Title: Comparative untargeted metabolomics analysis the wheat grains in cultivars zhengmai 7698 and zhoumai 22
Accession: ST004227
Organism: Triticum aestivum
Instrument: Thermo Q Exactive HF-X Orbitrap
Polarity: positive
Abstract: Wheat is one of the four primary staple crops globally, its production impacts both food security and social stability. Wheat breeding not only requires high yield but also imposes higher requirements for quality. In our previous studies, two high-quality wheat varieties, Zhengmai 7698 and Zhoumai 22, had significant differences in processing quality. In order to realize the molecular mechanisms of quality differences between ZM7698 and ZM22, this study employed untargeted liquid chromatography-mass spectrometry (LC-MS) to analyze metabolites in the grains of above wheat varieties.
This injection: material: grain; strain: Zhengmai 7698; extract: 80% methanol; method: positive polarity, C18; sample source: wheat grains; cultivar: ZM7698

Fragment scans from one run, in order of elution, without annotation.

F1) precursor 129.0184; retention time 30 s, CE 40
{54.0513, 72} | {54.5694, 70} | {62.4016, 100} | {81.7885, 70} | {84.5193, 73} | {102.5740, 83} | {102.7267, 82}

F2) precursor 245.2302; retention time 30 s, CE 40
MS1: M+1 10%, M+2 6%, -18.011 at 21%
{95.0861, 98} | {116.0912, 89} | {147.1163, 100}

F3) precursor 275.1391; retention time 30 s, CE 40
{56.2266, 14} | {62.3637, 14} | {62.3669, 16} | {74.8628, 12} | {87.2221, 15} | {95.5085, 13} | {98.8133, 14} | {157.2201, 18} | {207.5374, 15} | {218.3657, 100} | {275.1389, 88}

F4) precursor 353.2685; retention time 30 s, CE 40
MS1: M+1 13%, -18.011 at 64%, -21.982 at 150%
{72.8881, 91} | {97.8793, 78} | {101.0524, 100} | {166.2161, 88}

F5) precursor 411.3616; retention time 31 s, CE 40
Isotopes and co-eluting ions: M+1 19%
{84.9602, 19} | {180.8877, 19} | {208.8834, 51} | {214.9465, 38} | {226.8943, 32} | {236.8776, 34} | {248.9001, 23} | {254.8893, 21} | {308.8084, 45} | {314.8171, 23} | {318.7921, 55} | {336.8028, 100} | {337.8055, 22} | {382.8423, 22}

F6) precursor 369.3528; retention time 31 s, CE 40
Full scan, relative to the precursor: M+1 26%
{190.8728, 43} | {208.8832, 100} | {226.8943, 58} | {236.8780, 54} | {250.8938, 42} | {254.8887, 38} | {264.8740, 30} | {268.9043, 37} | {273.8173, 41} | {288.8035, 34} | {291.8289, 33} | {302.8201, 40} | {306.8147, 61} | {340.8003, 53}

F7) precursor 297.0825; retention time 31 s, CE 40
{179.8804, 8} | {180.8883, 17} | {190.8726, 25} | {197.8912, 13} | {208.8829, 97} | {226.8935, 70} | {236.8781, 25} | {246.8626, 7} | {250.8939, 7} | {254.8886, 17} | {264.8727, 100} | {265.8750, 7} | {268.9046, 6} | {282.8834, 33}

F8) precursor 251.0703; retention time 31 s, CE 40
{72.9369, 8} | {84.9603, 12} | {161.8698, 5} | {162.8777, 10} | {172.8621, 7} | {179.8804, 12} | {180.8883, 33} | {190.8725, 29} | {197.8911, 18} | {208.8831, 100} | {226.8937, 85} | {236.8780, 71} | {237.9087, 5} | {240.9090, 5}

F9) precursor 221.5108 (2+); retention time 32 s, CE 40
{58.0659, 100} | {74.0607, 4} | {84.9603, 4} | {90.9771, 3} | {146.0603, 2} | {148.0756, 7} | {156.8906, 2} | {160.0759, 6} | {160.9233, 2} | {174.9009, 6} | {188.9185, 2} | {192.9114, 5} | {206.9285, 4} | {217.3437, 3}

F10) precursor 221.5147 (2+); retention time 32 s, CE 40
{58.0658, 100} | {59.0692, 3} | {74.0607, 4} | {84.9603, 4} | {90.9771, 3} | {146.0604, 3} | {148.0757, 6} | {160.0758, 7} | {174.9007, 5} | {192.9112, 7} | {206.9281, 3}

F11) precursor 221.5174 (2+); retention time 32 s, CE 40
{58.0658, 100} | {59.0693, 3} | {74.0606, 3} | {84.9601, 3} | {90.9772, 3} | {148.0758, 6} | {160.0756, 6} | {174.9005, 5} | {192.9109, 6} | {206.9279, 3}

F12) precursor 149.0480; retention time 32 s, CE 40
{75.9907, 8} | {84.9603, 100} | {105.9343, 8} | {111.0243, 8}

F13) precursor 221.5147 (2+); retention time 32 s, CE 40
{58.0658, 100} | {59.0692, 3} | {74.0607, 4} | {84.9603, 3} | {90.9771, 2} | {146.0602, 2} | {148.0756, 6} | {160.0758, 7} | {174.9008, 5} | {192.9111, 7} | {206.9281, 3} | {217.0824, 3}

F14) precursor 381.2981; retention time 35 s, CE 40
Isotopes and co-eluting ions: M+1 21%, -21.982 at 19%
{72.9377, 4} | {84.9603, 5} | {86.0967, 5} | {105.9816, 4} | {146.9399, 4} | {202.0463, 4} | {214.7818, 14} | {214.8177, 9} | {292.9047, 4} | {300.9781, 5} | {308.8049, 4} | {381.2989, 100}

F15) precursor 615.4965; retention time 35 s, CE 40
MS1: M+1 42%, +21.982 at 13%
{67.0548, 7} | {69.0705, 3} | {81.0701, 3} | {95.0861, 5} | {300.9586, 6} | {615.4949, 100}

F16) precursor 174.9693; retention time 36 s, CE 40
{56.9655, 9} | {70.9585, 7} | {82.9423, 7} | {84.9602, 100} | {102.9706, 11} | {118.9629, 5} | {125.0023, 5} | {128.9844, 9} | {132.9787, 9} | {146.9741, 29} | {146.9941, 10} | {161.0099, 38} | {164.9852, 6} | {165.0075, 6}

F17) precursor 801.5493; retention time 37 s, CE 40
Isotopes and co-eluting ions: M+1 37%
{86.0964, 13} | {91.0392, 9} | {130.0568, 9} | {184.0733, 18} | {201.1914, 12} | {266.0721, 11} | {300.9446, 24} | {300.9920, 18} | {521.3074, 12} | {801.5499, 100}

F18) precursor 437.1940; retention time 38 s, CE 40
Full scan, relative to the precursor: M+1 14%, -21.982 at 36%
{60.8991, 3} | {80.0906, 3} | {86.0966, 3} | {122.1554, 4} | {137.0039, 3} | {152.9302, 4} | {216.8552, 19} | {216.8824, 11} | {300.9516, 5} | {300.9816, 5} | {401.2809, 4} | {437.1892, 100}

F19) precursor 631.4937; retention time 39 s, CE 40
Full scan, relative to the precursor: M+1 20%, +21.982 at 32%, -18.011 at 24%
{130.0366, 6} | {148.9226, 5} | {217.2402, 20} | {217.2671, 23} | {300.9477, 9} | {611.4807, 6} | {631.4893, 100}

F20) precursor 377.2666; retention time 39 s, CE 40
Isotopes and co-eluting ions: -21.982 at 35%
{53.9836, 7} | {66.0033, 9} | {181.9479, 10} | {214.8141, 26} | {214.8525, 39} | {214.8957, 8} | {300.9629, 20} | {377.2670, 100}

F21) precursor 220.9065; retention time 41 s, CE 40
{58.0658, 100} | {74.0607, 4} | {104.1072, 2} | {146.0605, 3} | {148.0759, 6} | {156.8904, 2} | {160.0759, 7} | {174.9011, 3} | {192.9118, 3} | {202.8957, 4} | {216.8834, 3} | {220.9059, 6}

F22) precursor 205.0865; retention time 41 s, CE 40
{58.0658, 100} | {108.0811, 3} | {145.9667, 4} | {146.0601, 4} | {159.0803, 4} | {163.9769, 3} | {177.9566, 6} | {190.9973, 5} | {191.9722, 6}

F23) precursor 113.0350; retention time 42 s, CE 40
{52.4193, 39} | {60.2738, 48} | {61.1360, 39} | {62.4510, 100} | {71.4194, 48} | {72.8648, 40} | {99.0034, 65}

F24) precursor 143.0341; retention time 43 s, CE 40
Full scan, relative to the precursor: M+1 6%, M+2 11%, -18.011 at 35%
{56.7304, 9} | {62.3867, 13} | {82.3045, 11} | {84.9603, 100} | {102.9705, 12} | {143.0336, 25}

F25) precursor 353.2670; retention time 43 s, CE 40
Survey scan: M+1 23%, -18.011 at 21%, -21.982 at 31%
{95.0857, 7} | {217.2286, 59} | {218.8701, 9} | {300.9535, 10} | {353.2677, 100}

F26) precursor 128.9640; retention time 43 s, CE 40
{82.0689, 89} | {84.1458, 79} | {89.4514, 83} | {97.6652, 79} | {107.5655, 85} | {123.4310, 100}

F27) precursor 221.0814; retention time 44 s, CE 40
{58.0658, 100} | {74.0606, 3} | {104.1076, 2} | {146.0598, 2} | {148.0758, 6} | {160.0758, 6} | {174.9007, 3} | {192.9113, 3} | {202.8960, 3}

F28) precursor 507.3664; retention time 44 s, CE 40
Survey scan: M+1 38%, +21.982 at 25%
{70.0374, 11} | {78.9730, 11} | {161.0071, 11} | {215.2375, 11} | {300.9691, 71} | {344.8573, 10} | {396.3530, 9} | {507.3682, 100}

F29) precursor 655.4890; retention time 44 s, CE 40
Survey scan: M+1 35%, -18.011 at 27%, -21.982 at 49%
{200.2454, 9} | {217.8174, 48} | {300.9495, 9} | {378.0712, 7} | {624.4693, 7} | {655.4907, 100}

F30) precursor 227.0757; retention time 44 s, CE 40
{55.9352, 34} | {90.9772, 15} | {130.9820, 11} | {144.9972, 14} | {167.0710, 11} | {168.9257, 8} | {183.9122, 100} | {185.0291, 14} | {185.9277, 7} | {201.9228, 51} | {203.9387, 12} | {209.9275, 8} | {213.9227, 16} | {219.9334, 14}

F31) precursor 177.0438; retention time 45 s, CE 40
{55.9351, 12} | {56.9429, 25} | {70.9584, 28} | {72.9376, 19} | {74.9533, 10} | {84.9601, 16} | {90.9480, 16} | {105.9349, 12} | {114.9841, 47} | {130.9788, 100} | {132.9944, 29} | {145.0278, 14} | {148.9894, 39} | {158.9737, 19}

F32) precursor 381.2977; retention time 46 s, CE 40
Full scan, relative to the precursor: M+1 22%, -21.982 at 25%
{81.0705, 6} | {85.9483, 7} | {87.9264, 6} | {89.9071, 6} | {94.0176, 6} | {171.7884, 6} | {214.7853, 30} | {214.8248, 13} | {300.9739, 13} | {381.3009, 100}

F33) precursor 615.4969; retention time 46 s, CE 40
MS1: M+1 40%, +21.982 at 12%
{67.0550, 4} | {81.0701, 4} | {93.0705, 4} | {95.0855, 5} | {95.9016, 3} | {130.8783, 4} | {300.9635, 8} | {615.4938, 100}

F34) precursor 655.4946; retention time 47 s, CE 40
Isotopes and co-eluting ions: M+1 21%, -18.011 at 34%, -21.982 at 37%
{53.9142, 9} | {130.8330, 10} | {300.9531, 33} | {301.0159, 11} | {644.3018, 10} | {655.4891, 100}

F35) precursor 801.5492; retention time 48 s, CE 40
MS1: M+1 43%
{184.0740, 24} | {217.0361, 100} | {300.9586, 29} | {446.6817, 13} | {518.6296, 14} | {801.5521, 93}

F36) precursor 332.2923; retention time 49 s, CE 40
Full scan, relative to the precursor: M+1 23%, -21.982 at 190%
{50.9416, 17} | {119.9199, 16} | {216.8524, 50} | {216.8785, 100} | {300.9453, 21} | {300.9760, 28} | {332.2913, 86}

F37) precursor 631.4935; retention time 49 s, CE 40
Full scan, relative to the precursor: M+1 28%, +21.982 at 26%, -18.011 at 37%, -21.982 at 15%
{137.9375, 8} | {151.1455, 9} | {216.7958, 19} | {216.8218, 73} | {282.1606, 8} | {300.9560, 20} | {344.1381, 10} | {631.4883, 100}

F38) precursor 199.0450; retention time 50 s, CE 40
{53.0393, 3} | {74.0971, 4} | {95.0496, 19} | {121.0288, 2} | {123.0443, 15} | {125.0235, 8} | {140.0466, 100} | {155.0703, 27} | {159.0132, 7} | {167.0340, 3} | {168.9745, 2} | {181.0497, 6} | {184.9694, 3}

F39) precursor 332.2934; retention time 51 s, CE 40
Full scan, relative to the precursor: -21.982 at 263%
{56.9656, 17} | {152.8719, 16} | {161.8021, 19} | {168.0136, 15} | {200.0977, 18} | {300.9671, 41} | {332.2922, 100}

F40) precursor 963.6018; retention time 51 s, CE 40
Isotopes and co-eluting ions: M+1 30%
{158.8798, 13} | {228.9645, 12} | {300.9673, 48} | {334.0309, 12} | {625.5272, 13} | {963.5971, 100}

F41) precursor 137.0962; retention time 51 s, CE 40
{59.9890, 18} | {60.9387, 77} | {90.9483, 40} | {93.9359, 42} | {94.9439, 25} | {106.9437, 100} | {108.9592, 49}

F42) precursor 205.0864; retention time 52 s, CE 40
{58.0658, 100} | {108.0811, 3} | {145.9667, 3} | {146.0601, 4} | {159.0809, 2} | {177.9566, 4} | {190.9967, 4} | {191.9722, 4} | {205.0848, 2}

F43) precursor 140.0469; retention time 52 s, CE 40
{116.9663, 74} | {125.0232, 100} | {130.9807, 53} | {140.0467, 87}

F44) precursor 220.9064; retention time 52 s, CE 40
{58.0658, 100} | {74.0606, 4} | {104.1074, 3} | {132.9791, 2} | {146.0599, 3} | {148.0756, 6} | {156.8906, 2} | {160.0758, 8} | {174.9003, 3} | {192.9106, 3} | {202.8956, 3} | {220.9060, 8}

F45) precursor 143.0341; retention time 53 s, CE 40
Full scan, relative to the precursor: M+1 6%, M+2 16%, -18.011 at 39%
{50.8079, 10} | {62.3871, 20} | {84.9603, 100} | {92.3263, 12} | {128.9857, 12} | {143.0336, 26}

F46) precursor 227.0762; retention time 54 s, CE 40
{55.9352, 33} | {90.9772, 9} | {130.9819, 10} | {144.9976, 13} | {168.9255, 8} | {169.9335, 7} | {183.9124, 100} | {185.0289, 9} | {196.9199, 8} | {201.9229, 52} | {203.9388, 9} | {213.9230, 11} | {217.7680, 7} | {219.9333, 12}

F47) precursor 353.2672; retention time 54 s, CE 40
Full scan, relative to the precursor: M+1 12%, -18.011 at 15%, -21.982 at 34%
{72.0816, 10} | {74.9366, 9} | {81.0703, 12} | {118.0037, 8} | {208.8833, 9} | {250.9792, 10} | {261.1730, 10} | {353.2672, 100}

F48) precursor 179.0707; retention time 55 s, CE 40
{74.9534, 15} | {84.9597, 10} | {90.9482, 25} | {102.9692, 15} | {104.9638, 9} | {104.9848, 10} | {118.9428, 28} | {132.9794, 100} | {133.0648, 7} | {136.9534, 24} | {147.0441, 13} | {150.9901, 30} | {152.1070, 14} | {161.0596, 10}

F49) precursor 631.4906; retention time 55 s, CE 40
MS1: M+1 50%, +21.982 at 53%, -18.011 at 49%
{67.0612, 8} | {67.9569, 10} | {78.0513, 10} | {300.9400, 23} | {300.9812, 48} | {365.6938, 9} | {474.7247, 8} | {631.4882, 100}

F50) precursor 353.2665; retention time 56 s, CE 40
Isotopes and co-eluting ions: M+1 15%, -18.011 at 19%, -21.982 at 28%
{60.9081, 8} | {64.8967, 8} | {173.9363, 9} | {218.8673, 12} | {281.0570, 8} | {300.9666, 30} | {353.2674, 100}

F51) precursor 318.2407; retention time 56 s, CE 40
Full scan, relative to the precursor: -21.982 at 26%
{56.9652, 9} | {82.8733, 9} | {103.0395, 9} | {104.1021, 10} | {133.1636, 8} | {162.8411, 9} | {187.8713, 9} | {216.0639, 100} | {218.8677, 12} | {300.9473, 19} | {300.9823, 16} | {318.2402, 74}

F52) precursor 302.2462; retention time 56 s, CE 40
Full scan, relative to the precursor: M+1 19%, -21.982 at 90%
{54.9540, 3} | {55.9351, 4} | {88.0749, 3} | {164.1073, 11} | {176.9153, 3} | {220.1704, 9} | {225.7725, 3} | {254.8567, 3} | {302.2470, 100}

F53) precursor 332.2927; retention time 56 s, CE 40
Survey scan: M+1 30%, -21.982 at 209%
{67.0288, 19} | {84.9591, 23} | {300.9512, 47} | {300.9855, 24} | {309.0505, 23} | {332.2901, 100}

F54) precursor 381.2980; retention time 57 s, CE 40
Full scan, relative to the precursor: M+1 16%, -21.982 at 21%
{87.1191, 8} | {87.8767, 8} | {195.0648, 8} | {214.7753, 26} | {214.8146, 17} | {300.9555, 15} | {381.2996, 100}

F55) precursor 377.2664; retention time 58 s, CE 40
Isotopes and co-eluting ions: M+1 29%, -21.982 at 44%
{57.0706, 15} | {134.8399, 13} | {208.8836, 13} | {214.8261, 57} | {214.8685, 45} | {214.9028, 15} | {273.7085, 15} | {280.9977, 15} | {300.9778, 23} | {377.2684, 100}

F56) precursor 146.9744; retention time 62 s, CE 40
{51.0514, 57} | {52.0169, 53} | {56.9430, 77} | {70.0738, 55} | {90.9484, 100} | {91.0549, 79} | {103.9397, 60}

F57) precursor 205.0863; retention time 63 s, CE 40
{58.0658, 100} | {108.0813, 3} | {145.9663, 3} | {146.0600, 3} | {159.0804, 3} | {177.9569, 4} | {190.9968, 4} | {191.9722, 4} | {205.0889, 2}

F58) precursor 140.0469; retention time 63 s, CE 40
{95.9883, 21} | {97.0294, 29} | {116.9661, 30} | {125.0235, 100} | {130.9816, 42} | {140.0461, 51}

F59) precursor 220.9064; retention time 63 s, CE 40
{58.0659, 100} | {74.0606, 4} | {104.1075, 4} | {146.0607, 3} | {148.0758, 6} | {156.8903, 2} | {160.0760, 6} | {174.9013, 4} | {192.9108, 4} | {202.8945, 3} | {208.8835, 2} | {220.9062, 8}

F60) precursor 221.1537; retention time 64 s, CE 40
{58.0658, 100} | {74.0607, 4} | {104.1074, 3} | {148.0756, 6} | {160.0757, 7} | {174.9002, 4} | {192.9115, 3} | {202.8958, 3}

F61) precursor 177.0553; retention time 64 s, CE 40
{55.9351, 18} | {56.9430, 27} | {70.9585, 30} | {72.9377, 21} | {90.9481, 18} | {102.9484, 13} | {105.9351, 16} | {114.9842, 49} | {130.9790, 100} | {132.9946, 25} | {148.9896, 41} | {158.9740, 20} | {159.9458, 12} | {177.0540, 18}

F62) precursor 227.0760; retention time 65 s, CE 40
{55.9352, 34} | {130.9819, 10} | {144.9975, 12} | {168.9255, 7} | {169.9326, 8} | {183.9123, 100} | {185.0291, 13} | {185.9282, 7} | {201.9228, 52} | {203.9384, 10} | {209.9278, 9} | {213.9226, 9} | {215.8603, 14} | {219.9331, 14}

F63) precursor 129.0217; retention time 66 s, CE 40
{68.9829, 53} | {69.9837, 4} | {70.9803, 15} | {86.9933, 78} | {87.9941, 4} | {88.9910, 17} | {88.9969, 4} | {101.0271, 9} | {105.0037, 100} | {106.0045, 8} | {107.0010, 14} | {119.0194, 9} | {119.0375, 51} | {123.0139, 14}

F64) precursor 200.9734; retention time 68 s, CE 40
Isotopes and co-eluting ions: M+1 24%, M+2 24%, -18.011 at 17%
{98.9782, 16} | {116.9888, 23} | {126.9729, 9} | {130.9820, 11} | {134.9990, 31} | {144.9832, 20} | {158.9769, 9} | {159.0135, 25} | {162.9940, 49} | {172.9782, 17} | {173.0298, 18} | {183.0144, 8} | {190.9889, 100} | {200.9733, 31}

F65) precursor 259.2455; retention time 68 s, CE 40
{59.0320, 8} | {75.0267, 6} | {91.0579, 6} | {162.9939, 7} | {172.9781, 11} | {190.9889, 25} | {191.9898, 6} | {200.9733, 19} | {218.9837, 100} | {219.9848, 23} | {230.9691, 7} | {240.9162, 6} | {240.9532, 9} | {245.2299, 13}

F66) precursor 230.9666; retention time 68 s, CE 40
{84.9603, 100} | {101.0087, 31} | {129.0035, 50} | {143.0192, 27} | {147.0139, 67} | {155.0190, 23} | {157.0348, 43} | {161.0295, 29} | {173.0296, 33} | {185.0298, 74} | {189.0245, 29} | {203.0403, 59} | {213.0245, 25} | {216.9506, 51}

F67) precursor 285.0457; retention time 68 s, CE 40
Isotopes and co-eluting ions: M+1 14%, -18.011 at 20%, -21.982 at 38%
{58.9335, 10} | {181.0495, 100} | {190.9876, 7} | {200.8901, 7} | {217.7789, 10} | {242.0564, 12} | {242.9593, 8} | {256.8785, 15} | {256.9308, 6} | {257.8790, 7} | {267.0346, 12} | {270.0528, 7} | {270.9537, 14} | {285.0450, 34}

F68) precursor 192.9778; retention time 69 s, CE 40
{84.9598, 11} | {86.9933, 11} | {102.9692, 15} | {104.9849, 9} | {105.0035, 12} | {118.9427, 6} | {132.9794, 100} | {146.9798, 11} | {147.0506, 12} | {150.9901, 27} | {164.9914, 29} | {174.9756, 13} | {178.9574, 9} | {178.9850, 12}

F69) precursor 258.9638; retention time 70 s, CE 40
{59.0319, 8} | {75.0267, 8} | {77.0422, 7} | {91.0580, 10} | {93.0372, 8} | {162.9938, 10} | {172.9783, 9} | {190.9889, 32} | {200.9733, 17} | {218.9838, 100} | {219.9850, 9} | {240.9155, 8} | {245.2296, 19} | {258.9637, 21}

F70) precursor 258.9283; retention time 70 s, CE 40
{59.0319, 10} | {73.0476, 6} | {75.0268, 7} | {91.0579, 8} | {162.9939, 8} | {172.9783, 9} | {190.9890, 27} | {200.9733, 18} | {218.9837, 100} | {240.9165, 8} | {240.9530, 8} | {244.9593, 7} | {245.2295, 17} | {258.9292, 11}

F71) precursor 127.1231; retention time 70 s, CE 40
{68.9828, 39} | {69.9833, 3} | {86.9931, 28} | {87.9939, 3} | {99.0295, 32} | {105.0036, 16} | {117.0398, 100} | {118.0409, 10}

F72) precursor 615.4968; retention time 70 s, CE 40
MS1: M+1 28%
{91.1275, 11} | {184.9027, 11} | {300.9757, 16} | {313.0855, 10} | {615.4928, 100}

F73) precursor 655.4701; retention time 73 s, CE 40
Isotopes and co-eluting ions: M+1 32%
{150.8952, 14} | {217.8180, 100} | {300.9613, 32} | {342.6526, 13}

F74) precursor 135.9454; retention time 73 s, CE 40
{50.7223, 53} | {57.5346, 46} | {59.9414, 88} | {62.3874, 69} | {62.3908, 90} | {77.9518, 100} | {86.4802, 61} | {89.7532, 65} | {95.6670, 49} | {95.8764, 62} | {133.6817, 49} | {133.7746, 48}

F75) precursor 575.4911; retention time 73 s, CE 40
{122.9246, 100} | {124.9229, 23} | {206.8865, 18} | {208.8845, 10} | {236.9041, 11} | {238.9025, 11} | {276.9475, 6} | {300.9746, 8} | {320.8647, 21} | {322.8649, 42} | {323.8131, 24} | {336.8452, 8} | {338.8417, 6} | {575.4883, 20}

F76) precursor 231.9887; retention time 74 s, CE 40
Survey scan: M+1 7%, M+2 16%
{70.0655, 1} | {116.0705, 1} | {231.9885, 100}

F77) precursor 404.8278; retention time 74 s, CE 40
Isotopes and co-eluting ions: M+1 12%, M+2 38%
{122.9247, 100} | {208.9736, 5} | {215.8806, 3} | {216.1581, 10} | {216.1803, 7} | {234.8081, 3} | {235.0572, 9} | {236.9050, 47} | {237.0391, 16} | {237.9072, 4} | {251.0300, 9} | {253.0288, 11} | {300.9771, 5} | {320.8658, 10}

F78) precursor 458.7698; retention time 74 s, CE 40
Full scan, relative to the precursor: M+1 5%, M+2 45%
{122.9244, 100} | {206.8857, 79} | {214.0311, 3} | {290.8467, 11}

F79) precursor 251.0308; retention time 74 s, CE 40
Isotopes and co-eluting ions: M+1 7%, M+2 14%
{94.9298, 1} | {118.9410, 2} | {190.9985, 4} | {209.0087, 6} | {251.0305, 100}

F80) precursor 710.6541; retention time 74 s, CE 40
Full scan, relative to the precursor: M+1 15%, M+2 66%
{67.9736, 18} | {122.9247, 100} | {206.8866, 53} | {290.8465, 97} | {300.9755, 84} | {483.4508, 17}

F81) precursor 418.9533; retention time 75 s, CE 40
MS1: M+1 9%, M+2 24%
{136.9402, 6} | {148.9406, 3} | {209.0090, 2} | {250.8082, 7} | {251.0307, 100} | {252.0342, 3} | {256.9821, 4}

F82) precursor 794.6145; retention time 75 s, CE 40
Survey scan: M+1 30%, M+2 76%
{122.9245, 71} | {183.9364, 24} | {206.8867, 35} | {223.0814, 26} | {279.9120, 22} | {290.8469, 63} | {300.9392, 55} | {300.9838, 100} | {355.9024, 29} | {554.4259, 30}

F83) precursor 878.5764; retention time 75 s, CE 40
{213.9833, 100} | {214.0077, 66} | {214.0609, 11} | {300.9504, 34} | {388.0121, 8}

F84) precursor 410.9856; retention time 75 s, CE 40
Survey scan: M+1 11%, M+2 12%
{112.8960, 4} | {157.0347, 3} | {203.0401, 6} | {221.0510, 16} | {230.9223, 32} | {239.0615, 7} | {249.0455, 13} | {251.0307, 4} | {263.0613, 19} | {275.0612, 41} | {318.9383, 24} | {365.0930, 3} | {383.1024, 3} | {410.9856, 100}

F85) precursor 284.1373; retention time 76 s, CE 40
{110.0716, 21} | {112.8960, 31} | {114.8933, 27} | {156.0769, 3} | {191.9470, 3} | {208.9494, 3} | {208.9727, 100} | {209.9566, 7} | {209.9765, 15} | {210.9709, 38} | {247.9125, 40} | {255.9995, 7} | {256.9969, 4} | {284.1366, 7}

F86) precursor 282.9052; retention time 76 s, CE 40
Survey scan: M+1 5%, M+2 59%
{69.0705, 3} | {83.0861, 3} | {97.1017, 2} | {112.8960, 26} | {191.9461, 2} | {208.9725, 100} | {214.0798, 4} | {237.0277, 4} | {247.9123, 7} | {255.0005, 6} | {265.0232, 3}

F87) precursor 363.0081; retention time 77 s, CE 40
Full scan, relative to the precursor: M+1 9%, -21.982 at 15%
{192.9988, 100} | {194.0027, 2} | {208.9727, 61} | {212.8514, 4} | {215.0770, 10} | {231.0396, 2} | {231.9388, 18} | {300.9594, 3} | {363.0068, 4}

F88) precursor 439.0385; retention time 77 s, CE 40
{96.9220, 100} | {192.9991, 3} | {208.9716, 7} | {210.9713, 3} | {217.2536, 7} | {276.9715, 3} | {300.9634, 2} | {346.9886, 2} | {365.1048, 6} | {381.0781, 4}

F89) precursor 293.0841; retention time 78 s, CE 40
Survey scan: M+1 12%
{55.9351, 1} | {72.9376, 1} | {81.0340, 1} | {109.0281, 1} | {112.9999, 1} | {131.9503, 2} | {149.9604, 1} | {173.9612, 1} | {181.9668, 1} | {199.9765, 1} | {204.0331, 1} | {213.7513, 2} | {213.7772, 4} | {293.0840, 100}

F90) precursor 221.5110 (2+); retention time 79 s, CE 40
{86.0969, 3} | {104.1072, 100} | {105.1107, 4} | {162.9459, 3}

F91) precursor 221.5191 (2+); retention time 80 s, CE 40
{86.0971, 2} | {104.1072, 100} | {105.1107, 4} | {162.9451, 3}
